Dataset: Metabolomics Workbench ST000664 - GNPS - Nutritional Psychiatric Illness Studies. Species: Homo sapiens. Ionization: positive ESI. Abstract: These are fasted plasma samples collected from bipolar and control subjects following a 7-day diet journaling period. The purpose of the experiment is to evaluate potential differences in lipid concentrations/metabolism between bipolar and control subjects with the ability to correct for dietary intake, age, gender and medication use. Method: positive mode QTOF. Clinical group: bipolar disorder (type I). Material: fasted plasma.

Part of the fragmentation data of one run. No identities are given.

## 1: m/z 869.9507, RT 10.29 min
{"mz": [233.1933, 572.5888, 578.5175, 579.5363, 599.4982, 602.5228, 811.5827, 811.6802, 852.7047, 855.7516],
 "intensity": [550, 392, 315, 315, 722, 322, 1000, 373, 574, 910]}

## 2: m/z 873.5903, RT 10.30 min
{"mz": [573.4860, 574.4893, 575.4996, 576.5026, 578.5198, 599.5005, 600.5037, 601.5172, 602.5192, 856.7419],
 "intensity": [411, 577, 902, 1000, 431, 723, 914, 335, 541, 887]}

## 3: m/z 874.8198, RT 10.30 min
{"mz": [574.4900, 575.4975, 576.5039, 577.5079, 579.5238, 600.5049, 601.5089, 602.5209, 603.5238, 857.7465],
 "intensity": [371, 674, 974, 1000, 251, 742, 856, 285, 362, 790]}

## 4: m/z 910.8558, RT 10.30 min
{"mz": [563.5013, 589.5167, 599.4973, 601.5126, 611.5015, 612.6057, 613.5162, 625.5114, 892.8429, 893.7516],
 "intensity": [153, 695, 148, 283, 192, 163, 208, 160, 1000, 340]}

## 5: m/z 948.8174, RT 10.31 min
{"mz": [313.2531, 575.4997, 601.5165, 603.5318, 625.5180, 627.5325, 649.5175, 651.5322, 675.5327, 931.7695],
 "intensity": [88, 78, 1000, 162, 128, 279, 429, 388, 83, 454]}

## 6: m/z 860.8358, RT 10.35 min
{"mz": [561.4860, 563.5013, 573.4869, 575.5023, 577.5167, 587.5024, 589.5182, 601.5173, 603.5322, 843.7411],
 "intensity": [858, 1000, 106, 522, 54, 535, 211, 872, 94, 218]}

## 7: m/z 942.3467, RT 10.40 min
{"mz": [59.0627, 100.1122, 111.0900, 601.5334, 627.5269, 631.5585, 854.7173, 925.7873, 925.8342, 942.3383],
 "intensity": [827, 126, 124, 181, 205, 103, 239, 722, 174, 1000]}

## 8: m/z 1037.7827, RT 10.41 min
{"mz": [195.0356, 879.7348, 955.7549],
 "intensity": [209, 1000, 54]}

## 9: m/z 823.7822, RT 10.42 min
{"mz": [523.4699, 524.4728, 549.4854, 550.4888, 551.5013, 552.5047, 577.5142, 578.5211],
 "intensity": [399, 635, 509, 1000, 141, 297, 259, 608]}

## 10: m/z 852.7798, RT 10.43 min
{"mz": [551.4961, 552.5001, 553.5048, 554.5071, 576.4996, 577.5075, 578.5099, 579.5135, 580.5252, 852.7787],
 "intensity": [72, 142, 118, 95, 53, 155, 248, 178, 63, 1000]}

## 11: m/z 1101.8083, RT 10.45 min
{"mz": [116.9672, 195.0355, 874.7828, 906.7742, 907.7625, 1101.7952],
 "intensity": [40, 737, 48, 33, 185, 1000]}

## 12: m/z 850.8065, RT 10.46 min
{"mz": [549.4845, 550.4897, 551.4943, 552.5039, 553.5078, 575.5007, 576.5046, 577.5082, 578.5211, 579.5228],
 "intensity": [132, 367, 484, 421, 425, 232, 790, 1000, 227, 278]}

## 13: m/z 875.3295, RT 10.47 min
{"mz": [575.4988, 576.5031, 577.5137, 578.5181, 601.5139, 602.5187, 603.5309, 604.5342, 857.7542, 858.7577],
 "intensity": [969, 508, 911, 477, 1000, 536, 153, 105, 110, 167]}

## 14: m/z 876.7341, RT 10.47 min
{"mz": [575.4999, 576.5029, 577.5076, 578.5182, 579.5214, 601.5154, 602.5186, 603.5214, 605.5377, 859.7596],
 "intensity": [386, 900, 1000, 837, 808, 332, 951, 970, 148, 330]}

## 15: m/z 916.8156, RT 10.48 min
{"mz": [59.0638, 610.8676, 611.8753, 612.8818, 613.8886, 614.8902, 916.8057],
 "intensity": [154, 41, 406, 1000, 579, 61, 544]}

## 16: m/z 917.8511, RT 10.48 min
{"mz": [611.8785, 612.8830, 613.8883, 614.8936],
 "intensity": [56, 583, 1000, 153]}

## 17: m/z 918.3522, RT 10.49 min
{"mz": [611.8995, 612.8828, 613.8873, 614.8956, 918.3441],
 "intensity": [44, 299, 1000, 300, 673]}

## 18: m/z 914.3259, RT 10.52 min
{"mz": [608.8571, 609.8644, 610.8709, 611.8771, 612.8828, 613.8868, 895.8629, 914.3227],
 "intensity": [40, 395, 448, 341, 197, 87, 25, 1000]}

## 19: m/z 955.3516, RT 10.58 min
{"mz": [59.0632, 604.5349, 605.5418, 654.5469, 655.5433, 656.5589, 681.5689, 905.7458, 937.8102, 955.3501],
 "intensity": [86, 96, 88, 98, 208, 101, 94, 182, 123, 1000]}

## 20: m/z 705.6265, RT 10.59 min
{"mz": [59.0635, 184.0729, 219.2162, 243.2107, 247.2417, 273.2558, 287.2729, 369.3512, 673.5898, 705.6235],
 "intensity": [348, 154, 124, 86, 77, 81, 185, 1000, 91, 855]}

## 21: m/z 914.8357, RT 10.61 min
{"mz": [589.5142, 591.5302, 599.4999, 601.5158, 603.5334, 615.5299, 617.5465, 627.5314, 896.8721, 897.7834],
 "intensity": [107, 137, 98, 627, 158, 1000, 791, 206, 198, 374]}

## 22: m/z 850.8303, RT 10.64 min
{"mz": [549.4865, 551.5008, 577.5157, 833.7574],
 "intensity": [58, 823, 1000, 40]}

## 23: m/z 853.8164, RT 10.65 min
{"mz": [551.4993, 552.5034, 553.5084, 554.5091, 577.5156, 578.5189, 579.5237, 580.5263],
 "intensity": [132, 372, 630, 463, 148, 552, 1000, 871]}

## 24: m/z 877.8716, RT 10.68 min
{"mz": [265.2526, 575.5007, 576.5044, 577.5139, 578.5172, 579.5298, 580.5317, 603.5297, 604.5334, 860.7739],
 "intensity": [60, 78, 156, 788, 1000, 82, 128, 606, 846, 162]}

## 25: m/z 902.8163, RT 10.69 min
{"mz": [265.2523, 575.5010, 577.5165, 601.5142, 603.5288, 605.1415, 605.5433, 629.5471, 885.7855, 902.8082],
 "intensity": [75, 87, 127, 588, 1000, 89, 523, 221, 316, 683]}

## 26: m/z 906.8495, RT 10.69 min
{"mz": [601.5120, 602.5201, 603.5284, 604.5283, 605.5358, 606.5408, 607.5446, 608.5572, 609.5576, 889.7980],
 "intensity": [90, 55, 261, 490, 964, 1000, 668, 168, 123, 88]}

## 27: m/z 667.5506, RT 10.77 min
{"mz": [369.3506, 370.3540],
 "intensity": [780, 1000]}

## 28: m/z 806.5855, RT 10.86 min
{"mz": [184.0728, 319.1959, 369.3516, 379.2164, 535.4714, 549.4856, 623.4955, 747.4749, 747.5589, 748.5535],
 "intensity": [399, 201, 294, 145, 152, 62, 62, 60, 1000, 54]}

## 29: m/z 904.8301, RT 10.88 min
{"mz": [265.2527, 577.5164, 603.5303, 605.5452, 607.5588, 631.5629, 887.8024, 901.9194, 904.8253],
 "intensity": [53, 278, 804, 1000, 145, 311, 122, 48, 707]}

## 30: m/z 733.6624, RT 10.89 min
{"mz": [59.0632, 161.1324, 184.0751, 247.2388, 273.2789, 369.3559, 412.3989],
 "intensity": [1000, 112, 84, 83, 58, 801, 144]}

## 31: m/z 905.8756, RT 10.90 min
{"mz": [577.5175, 578.5215, 603.5331, 604.5364, 605.5479, 606.5504, 608.5679, 631.5646, 632.5674, 888.8071],
 "intensity": [83, 143, 533, 784, 721, 1000, 102, 84, 191, 91]}

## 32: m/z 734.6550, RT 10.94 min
{"mz": [59.0642, 184.0728, 369.3473, 385.3835, 669.3591, 674.5983, 675.5792, 675.6046, 699.3902, 717.7427],
 "intensity": [146, 1000, 179, 72, 94, 284, 358, 158, 257, 130]}

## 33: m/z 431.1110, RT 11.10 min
{"mz": [116.9682, 195.0360, 237.0833, 431.1111],
 "intensity": [165, 700, 1000, 92]}

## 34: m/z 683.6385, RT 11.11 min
{"mz": [59.0628, 161.1335, 369.3497, 370.3483, 383.3669, 384.3703, 666.4374, 683.6459],
 "intensity": [158, 47, 185, 51, 685, 1000, 46, 812]}

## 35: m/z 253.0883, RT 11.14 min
{"mz": [59.0635, 116.9685, 134.9789, 195.0367, 253.0904],
 "intensity": [423, 724, 64, 1000, 94]}

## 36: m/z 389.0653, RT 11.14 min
{"mz": [116.9677, 134.9781, 195.0360, 371.0541, 389.0648],
 "intensity": [272, 42, 1000, 194, 71]}

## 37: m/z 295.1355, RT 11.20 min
{"mz": [116.9685, 134.9793, 195.0358, 237.0831, 295.1368],
 "intensity": [492, 61, 941, 1000, 45]}

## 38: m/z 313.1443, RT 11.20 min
{"mz": [59.0625, 91.0562, 105.0272, 149.0236, 205.0878, 225.1071, 295.2203, 296.1899, 313.1400],
 "intensity": [73, 754, 44, 1000, 284, 43, 62, 62, 465]}

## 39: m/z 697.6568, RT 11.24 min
{"mz": [59.0625, 397.3808, 398.3859, 582.5480, 680.4357, 697.6562],
 "intensity": [233, 614, 1000, 69, 45, 840]}

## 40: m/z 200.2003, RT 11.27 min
{"mz": [54.9886, 71.9539, 98.9762, 114.0910, 140.0034, 158.9969, 159.0317, 200.2010],
 "intensity": [58, 55, 1000, 128, 149, 70, 65, 912]}

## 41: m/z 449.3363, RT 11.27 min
{"mz": [59.0621, 116.9681, 195.0328, 196.0412, 253.0862, 254.0952, 368.3347, 388.9777, 389.1280, 449.3351],
 "intensity": [971, 59, 191, 78, 40, 41, 68, 44, 44, 1000]}

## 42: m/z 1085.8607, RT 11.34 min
{"mz": [116.9677, 195.0355, 786.7563, 1069.0148, 1085.8595],
 "intensity": [51, 871, 37, 120, 1000]}

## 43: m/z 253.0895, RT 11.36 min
{"mz": [59.0634, 116.9685, 134.9782, 195.0363, 253.0893],
 "intensity": [412, 652, 58, 1000, 126]}

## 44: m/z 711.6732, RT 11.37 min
{"mz": [59.0635, 369.3584, 370.3535, 517.3434, 711.6653],
 "intensity": [476, 27, 27, 71, 1000]}

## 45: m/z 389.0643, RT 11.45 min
{"mz": [116.9684, 134.9792, 195.0360, 371.0539, 389.0645],
 "intensity": [282, 44, 1000, 196, 60]}

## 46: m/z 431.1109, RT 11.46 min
{"mz": [116.9680, 195.0363, 237.0832, 431.1115],
 "intensity": [142, 643, 1000, 108]}

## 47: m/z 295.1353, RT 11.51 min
{"mz": [116.9682, 134.9785, 195.0358, 237.0829, 295.1360],
 "intensity": [528, 63, 963, 1000, 43]}

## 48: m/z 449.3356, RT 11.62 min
{"mz": [59.0627, 116.9699, 195.0328, 196.0375, 197.0345, 255.1049, 344.9646, 388.9262, 414.3264, 449.3389],
 "intensity": [845, 41, 78, 64, 69, 52, 46, 129, 42, 1000]}

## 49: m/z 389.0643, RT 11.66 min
{"mz": [116.9683, 134.9787, 195.0360, 371.0533, 389.0639],
 "intensity": [273, 43, 1000, 207, 66]}

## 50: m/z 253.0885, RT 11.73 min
{"mz": [59.0630, 116.9682, 134.9786, 195.0360, 253.0889],
 "intensity": [426, 695, 60, 1000, 118]}

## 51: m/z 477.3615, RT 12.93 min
{"mz": [59.0635, 195.0357, 217.0179, 223.0233, 269.0336, 314.9896, 416.9569, 417.0555, 460.2761, 477.3676],
 "intensity": [606, 198, 100, 72, 64, 93, 98, 276, 192, 1000]}

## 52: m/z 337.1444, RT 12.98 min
{"mz": [59.0630, 195.0367, 201.0463, 238.0831, 254.9744, 276.9534, 277.0263, 279.0930, 337.1445],
 "intensity": [398, 66, 205, 42, 48, 47, 88, 1000, 359]}

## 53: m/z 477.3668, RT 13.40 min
{"mz": [59.0629, 195.0343, 217.0180, 241.1038, 269.0370, 283.2329, 365.1060, 372.9985, 417.0501, 477.3699],
 "intensity": [472, 151, 51, 42, 35, 65, 52, 75, 103, 1000]}

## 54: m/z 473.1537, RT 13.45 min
{"mz": [116.9683, 195.0355, 237.0826, 279.0912, 473.1543],
 "intensity": [152, 845, 1000, 129, 248]}

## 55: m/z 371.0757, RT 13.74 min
{"mz": [59.0628, 116.9680, 134.9795, 184.8557, 195.0360, 268.9481, 310.9969, 329.0072, 353.0428],
 "intensity": [221, 487, 50, 48, 1000, 103, 152, 292, 77]}

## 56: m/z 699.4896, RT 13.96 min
{"mz": [309.1306, 579.5302, 601.5132, 699.4886],
 "intensity": [20, 173, 237, 1000]}

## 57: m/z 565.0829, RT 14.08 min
{"mz": [195.0352, 310.9973, 329.0067, 371.0538, 565.0796],
 "intensity": [248, 51, 129, 1000, 100]}

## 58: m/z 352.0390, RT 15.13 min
{"mz": [146.8726, 148.8884, 195.0362, 232.9196, 232.9823, 250.9931, 292.0216, 293.0033, 311.0139, 352.0435],
 "intensity": [196, 286, 50, 42, 1000, 248, 90, 793, 139, 202]}

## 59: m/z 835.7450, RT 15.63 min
{"mz": [59.0624, 184.0709, 536.4682, 563.5135, 564.5028, 652.5944, 715.4579, 775.4658, 776.5959, 835.7466],
 "intensity": [75, 54, 30, 66, 77, 132, 167, 54, 251, 1000]}

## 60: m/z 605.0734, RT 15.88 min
{"mz": [217.0176, 411.0457, 605.0740],
 "intensity": [1000, 875, 105]}

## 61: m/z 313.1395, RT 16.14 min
{"mz": [59.0629, 91.0556, 105.0303, 149.0227, 205.0858, 239.0713, 269.0352, 277.2157, 295.0874, 296.1951],
 "intensity": [72, 848, 55, 1000, 266, 46, 76, 50, 47, 66]}

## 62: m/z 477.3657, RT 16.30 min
{"mz": [59.0628, 195.0363, 223.0239, 283.2231, 314.9829, 356.9991, 372.9908, 416.9805, 417.0448, 477.3696],
 "intensity": [593, 157, 95, 78, 107, 87, 89, 153, 82, 1000]}

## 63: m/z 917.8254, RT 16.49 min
{"mz": [59.0623, 822.4626, 832.5690, 917.8215],
 "intensity": [61, 14, 21, 1000]}

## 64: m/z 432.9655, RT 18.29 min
{"mz": [216.9476, 256.9631, 274.9793, 312.9371, 314.9853, 372.9460, 374.9442, 414.8654, 414.9534, 432.9633],
 "intensity": [58, 850, 113, 57, 57, 145, 69, 58, 1000, 157]}
